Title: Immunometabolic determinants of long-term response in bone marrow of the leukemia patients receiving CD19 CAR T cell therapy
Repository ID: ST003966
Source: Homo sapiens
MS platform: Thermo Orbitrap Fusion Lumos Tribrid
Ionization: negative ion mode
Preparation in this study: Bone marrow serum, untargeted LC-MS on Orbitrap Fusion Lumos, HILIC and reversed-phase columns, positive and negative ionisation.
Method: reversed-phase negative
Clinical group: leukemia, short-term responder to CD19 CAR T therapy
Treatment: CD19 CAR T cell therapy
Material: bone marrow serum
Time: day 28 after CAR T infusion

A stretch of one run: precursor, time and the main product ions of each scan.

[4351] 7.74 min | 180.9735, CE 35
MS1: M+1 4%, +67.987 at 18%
44.998; 100
49.003; 24
66.998; 4
68.995; 23
90.904; 4
92.919; 17
92.993; 42
94.993; 4
104.995; 5
112.985; 4
136.983; 17

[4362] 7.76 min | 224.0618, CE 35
79.957; 5
96.960; 100
224.061; 5

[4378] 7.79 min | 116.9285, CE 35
73.029; 5
99.925; 100
116.928; 59

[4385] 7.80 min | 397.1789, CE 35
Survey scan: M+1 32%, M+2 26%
102.933; 3
112.985; 3
114.022; 17
182.029; 100

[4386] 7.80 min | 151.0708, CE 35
41.003; 3
44.998; 5
86.051; 34
88.067; 100
90.998; 7
106.077; 71
151.070; 12

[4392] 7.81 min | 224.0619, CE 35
79.957; 4
96.960; 100
224.061; 4

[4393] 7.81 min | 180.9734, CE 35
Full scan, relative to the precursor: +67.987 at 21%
44.998; 100
49.004; 25
68.995; 21
92.919; 16
92.993; 41
94.993; 4
104.995; 4
112.985; 5
132.990; 3
136.983; 20

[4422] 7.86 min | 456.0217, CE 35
94.995; 16
110.105; 14
121.018; 14
129.965; 15
182.029; 100
398.062; 24

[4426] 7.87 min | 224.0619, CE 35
79.957; 5
96.960; 100
224.061; 4

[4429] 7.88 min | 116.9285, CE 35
73.029; 5
99.925; 100
116.928; 59

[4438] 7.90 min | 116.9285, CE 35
59.014; 3
73.029; 10
100.925; 100

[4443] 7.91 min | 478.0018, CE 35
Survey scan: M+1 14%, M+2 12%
79.957; 5
112.937; 100
143.901; 7

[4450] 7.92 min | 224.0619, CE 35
79.957; 5
96.960; 100
224.061; 3

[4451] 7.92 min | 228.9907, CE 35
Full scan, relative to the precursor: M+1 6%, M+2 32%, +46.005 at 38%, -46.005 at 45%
59.013; 4
68.995; 18
80.995; 3
92.995; 100
112.985; 11
140.995; 4
142.992; 21
161.001; 3
180.989; 5

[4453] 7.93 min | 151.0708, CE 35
43.911; 3
54.998; 6
66.999; 4
75.005; 6
86.051; 36
88.066; 100
90.998; 3
92.096; 3
106.077; 67
151.070; 11

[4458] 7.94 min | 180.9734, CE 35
44.998; 100
49.003; 27
66.998; 5
68.995; 22
90.904; 3
92.919; 12
92.993; 40
94.993; 4
104.995; 4
112.985; 7
132.990; 4
136.983; 19

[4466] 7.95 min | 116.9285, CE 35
73.029; 5
99.925; 100
116.928; 55

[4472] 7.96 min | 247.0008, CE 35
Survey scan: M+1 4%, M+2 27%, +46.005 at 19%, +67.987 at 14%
59.013; 6
68.995; 23
78.959; 10
92.995; 100
94.994; 31
96.959; 4
111.005; 4
112.985; 4
113.001; 15
116.928; 10
128.995; 4
140.996; 5
176.997; 16
178.992; 7

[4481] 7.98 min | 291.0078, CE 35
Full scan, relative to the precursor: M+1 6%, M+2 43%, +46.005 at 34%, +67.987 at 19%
68.995; 9
68.997; 7
92.995; 30
94.863; 6
94.994; 8
97.073; 6
100.933; 31
116.995; 100
128.996; 10
144.990; 7
166.049; 7
166.992; 75
182.987; 11
185.146; 7
186.998; 65
207.004; 18
216.947; 7
230.988; 9
248.887; 8
280.292; 7

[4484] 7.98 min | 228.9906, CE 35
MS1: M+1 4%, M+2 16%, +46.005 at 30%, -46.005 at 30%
68.995; 11
92.995; 100
112.985; 7
140.995; 3
142.992; 15
208.983; 3

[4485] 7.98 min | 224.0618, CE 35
79.957; 5
96.960; 100
224.061; 3

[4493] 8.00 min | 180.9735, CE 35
44.998; 100
49.003; 22
66.999; 4
68.995; 33
90.904; 3
92.919; 12
92.993; 40
94.993; 3
104.995; 3
112.985; 5
136.983; 17

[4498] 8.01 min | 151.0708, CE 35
54.999; 7
75.005; 9
82.994; 4
86.051; 35
87.024; 3
88.066; 100
90.999; 3
106.077; 69
117.097; 3
151.070; 9

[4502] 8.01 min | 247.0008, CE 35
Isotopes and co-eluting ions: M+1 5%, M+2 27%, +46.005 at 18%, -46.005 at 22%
62.988; 3
68.995; 20
78.959; 10
92.995; 100
94.994; 26
96.960; 5
112.985; 6
113.001; 15
116.928; 9
140.995; 4
176.997; 14
178.992; 5

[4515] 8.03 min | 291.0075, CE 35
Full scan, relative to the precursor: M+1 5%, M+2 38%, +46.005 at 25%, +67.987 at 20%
86.988; 11
92.995; 35
94.994; 12
98.955; 10
100.933; 29
109.030; 7
116.995; 100
123.101; 8
166.992; 89
182.987; 10
186.998; 81
207.004; 24
230.988; 8

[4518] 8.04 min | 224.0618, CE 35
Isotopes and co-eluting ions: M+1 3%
79.957; 5
96.960; 100
224.061; 5

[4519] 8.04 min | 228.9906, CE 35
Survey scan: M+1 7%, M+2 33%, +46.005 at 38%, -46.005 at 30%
68.995; 12
92.995; 100
112.985; 7
118.992; 3
140.995; 5
142.992; 11

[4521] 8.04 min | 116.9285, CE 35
73.029; 6
100.925; 100

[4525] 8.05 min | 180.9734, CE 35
44.998; 100
49.003; 27
66.999; 5
68.995; 44
92.919; 13
92.993; 38
104.995; 4
112.985; 5
132.990; 4
136.983; 16

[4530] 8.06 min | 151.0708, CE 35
46.055; 4
48.039; 4
75.005; 10
86.051; 34
88.066; 100
91.942; 4
102.999; 6
106.077; 82
106.982; 4
136.868; 4
137.047; 4
151.070; 14

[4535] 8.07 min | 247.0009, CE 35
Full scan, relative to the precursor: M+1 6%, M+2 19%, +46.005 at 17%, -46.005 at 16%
68.995; 69
78.959; 4
92.995; 100
94.994; 9
96.960; 7
112.985; 30
113.001; 12
116.928; 13
140.995; 5
176.997; 15
178.992; 6

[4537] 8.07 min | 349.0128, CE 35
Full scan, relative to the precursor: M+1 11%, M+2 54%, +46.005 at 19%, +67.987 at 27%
59.075; 15
68.995; 27
73.027; 15
104.928; 15
116.995; 19
128.996; 35
132.990; 21
140.995; 56
156.990; 42
161.001; 100
176.996; 44
178.991; 20
181.007; 94
184.984; 33
197.002; 39
201.014; 43
204.991; 55
216.989; 16
224.997; 48
245.003; 22

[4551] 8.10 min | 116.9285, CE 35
73.029; 4
99.925; 100
116.928; 61

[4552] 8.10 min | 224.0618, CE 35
79.957; 6
96.960; 100
224.061; 5

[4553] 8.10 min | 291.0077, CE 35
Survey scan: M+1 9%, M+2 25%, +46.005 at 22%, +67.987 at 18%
64.916; 6
67.883; 6
68.995; 5
92.995; 34
100.933; 24
108.990; 7
111.005; 6
116.995; 100
128.926; 6
166.992; 81
173.224; 6
176.995; 6
186.998; 96
202.993; 8
207.004; 27

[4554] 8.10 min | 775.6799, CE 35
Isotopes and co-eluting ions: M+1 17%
126.904; 100

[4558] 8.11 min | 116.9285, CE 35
71.050; 4
73.029; 8
100.925; 100

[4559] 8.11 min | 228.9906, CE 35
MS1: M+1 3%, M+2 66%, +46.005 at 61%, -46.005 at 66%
44.998; 3
57.034; 4
58.993; 9
59.013; 7
68.995; 23
87.008; 3
92.995; 100
108.990; 7
112.985; 15
116.995; 3
118.992; 3
140.995; 8
142.992; 14
161.001; 3
208.984; 4

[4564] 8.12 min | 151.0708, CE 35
44.998; 5
54.999; 5
70.901; 4
75.005; 7
86.051; 40
88.066; 100
90.999; 9
103.000; 7
106.077; 66
107.050; 31
151.070; 10

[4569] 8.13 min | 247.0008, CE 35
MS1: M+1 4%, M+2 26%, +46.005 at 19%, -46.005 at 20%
68.995; 100
73.008; 4
92.995; 54
94.994; 7
96.960; 6
99.005; 3
112.985; 42
113.001; 6
116.928; 12
116.995; 5
128.995; 5
140.995; 6
176.997; 10
178.992; 8
198.998; 3
206.987; 3

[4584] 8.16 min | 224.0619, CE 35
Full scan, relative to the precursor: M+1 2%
79.957; 4
96.960; 100
224.061; 3

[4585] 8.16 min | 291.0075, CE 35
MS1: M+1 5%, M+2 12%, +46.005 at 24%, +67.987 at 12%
51.048; 4
68.995; 7
92.995; 15
96.055; 4
97.108; 4
100.933; 23
116.995; 100
128.996; 4
154.992; 5
166.992; 99
180.990; 5
182.986; 6
186.998; 90
207.004; 24
210.236; 5

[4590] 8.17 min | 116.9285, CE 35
73.029; 4
99.925; 100
116.928; 59

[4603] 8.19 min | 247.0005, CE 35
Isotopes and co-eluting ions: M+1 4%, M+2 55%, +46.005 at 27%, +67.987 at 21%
68.995; 100
73.008; 7
90.998; 9
92.995; 72
94.994; 12
96.960; 17
108.990; 7
111.005; 8
112.985; 37
113.001; 7
116.928; 33
116.995; 9
119.011; 8
128.995; 10
130.992; 10
138.999; 7
140.995; 18
159.006; 12
176.997; 18
178.992; 31
206.987; 7
246.999; 9

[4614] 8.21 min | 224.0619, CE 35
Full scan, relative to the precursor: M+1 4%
79.957; 5
96.960; 100
224.061; 4

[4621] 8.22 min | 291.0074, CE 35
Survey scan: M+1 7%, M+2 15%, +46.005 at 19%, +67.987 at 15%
49.021; 3
66.068; 3
70.077; 3
92.995; 17
92.998; 4
100.933; 12
116.995; 92
162.999; 5
164.996; 4
166.992; 100
182.987; 5
186.998; 89
204.989; 5
207.004; 29
282.701; 4

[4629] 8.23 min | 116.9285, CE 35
73.029; 4
99.925; 100
116.928; 58

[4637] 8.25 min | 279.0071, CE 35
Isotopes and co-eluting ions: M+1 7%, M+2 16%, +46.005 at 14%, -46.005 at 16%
68.995; 100
92.995; 14
94.994; 5
96.960; 4
104.995; 26
112.985; 83
120.990; 6
125.001; 9
145.007; 78
170.986; 6
209.003; 8

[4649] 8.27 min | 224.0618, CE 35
79.957; 4
96.960; 100
224.061; 3

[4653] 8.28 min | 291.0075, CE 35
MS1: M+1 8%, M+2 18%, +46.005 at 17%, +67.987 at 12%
62.988; 3
68.995; 4
92.995; 17
96.960; 4
100.933; 12
108.990; 4
116.995; 84
128.996; 4
166.992; 92
182.987; 4
186.998; 100
202.992; 7
204.989; 4
207.004; 22
210.981; 4
286.016; 3

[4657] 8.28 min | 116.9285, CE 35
73.029; 3
99.925; 100
116.928; 57

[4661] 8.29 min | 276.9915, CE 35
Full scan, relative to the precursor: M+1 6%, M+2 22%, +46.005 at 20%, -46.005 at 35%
68.995; 11
70.085; 4
92.995; 16
111.006; 7
116.995; 9
128.996; 5
132.991; 8
140.995; 12
142.992; 11
153.015; 5
172.874; 6
188.996; 7
192.988; 100
212.995; 11
236.996; 5

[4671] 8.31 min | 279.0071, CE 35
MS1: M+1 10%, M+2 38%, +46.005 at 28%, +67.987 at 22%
62.988; 4
68.995; 100
75.005; 4
86.988; 5
92.995; 18
94.994; 27
96.960; 11
104.995; 30
112.985; 74
116.995; 11
120.990; 7
123.005; 4
125.001; 12
127.001; 5
132.990; 6
135.025; 4
145.007; 82
170.987; 11
190.992; 7
209.003; 13
218.987; 5
238.993; 7

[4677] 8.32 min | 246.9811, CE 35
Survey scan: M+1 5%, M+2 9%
68.995; 27
92.995; 12
96.960; 6
112.985; 3
116.928; 9
118.992; 10
128.995; 4
130.992; 100
140.995; 6
178.992; 7
180.989; 4
246.980; 6

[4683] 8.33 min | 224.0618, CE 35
79.957; 4
96.960; 100
224.061; 5

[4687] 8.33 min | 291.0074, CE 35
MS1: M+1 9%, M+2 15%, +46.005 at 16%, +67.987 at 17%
62.988; 4
68.995; 6
70.993; 4
92.995; 14
100.095; 3
100.933; 17
116.995; 92
134.889; 3
154.993; 5
159.866; 4
166.992; 100
180.989; 4
182.987; 4
186.998; 94
202.992; 5
204.988; 3
207.004; 26

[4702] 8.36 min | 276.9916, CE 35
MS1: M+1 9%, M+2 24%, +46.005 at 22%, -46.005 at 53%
68.995; 7
86.988; 6
92.995; 16
111.006; 6
115.106; 5
116.995; 5
118.993; 4
140.995; 11
153.015; 5
179.046; 5
188.997; 5
192.988; 100
231.871; 4
249.808; 5
259.172; 4

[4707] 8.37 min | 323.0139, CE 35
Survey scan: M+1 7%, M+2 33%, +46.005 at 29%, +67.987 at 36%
68.995; 13
92.995; 21
94.994; 12
102.933; 18
104.995; 12
111.005; 16
116.995; 14
118.966; 10
128.995; 32
142.992; 17
146.961; 13
154.992; 11
171.006; 11
174.955; 15
178.992; 100
192.989; 48
194.986; 21
198.998; 71
214.992; 12
219.004; 38
251.059; 11
279.054; 10

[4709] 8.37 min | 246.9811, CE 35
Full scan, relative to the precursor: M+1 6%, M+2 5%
68.995; 30
92.995; 3
116.928; 4
130.992; 100
246.980; 5

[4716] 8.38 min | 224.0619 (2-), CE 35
96.960; 100
224.061; 58
351.163; 7

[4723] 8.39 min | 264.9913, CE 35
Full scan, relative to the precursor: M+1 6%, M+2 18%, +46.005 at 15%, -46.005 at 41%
68.995; 100
112.985; 60
130.992; 6

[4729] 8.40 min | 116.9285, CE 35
73.029; 6
100.925; 100

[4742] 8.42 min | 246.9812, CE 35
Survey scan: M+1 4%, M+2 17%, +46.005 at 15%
68.995; 38
90.999; 4
92.995; 14
96.960; 8
112.985; 3
116.928; 14
116.995; 5
128.995; 9
130.992; 100
140.995; 15
178.992; 18
198.998; 4
206.987; 4
226.992; 4
246.980; 5
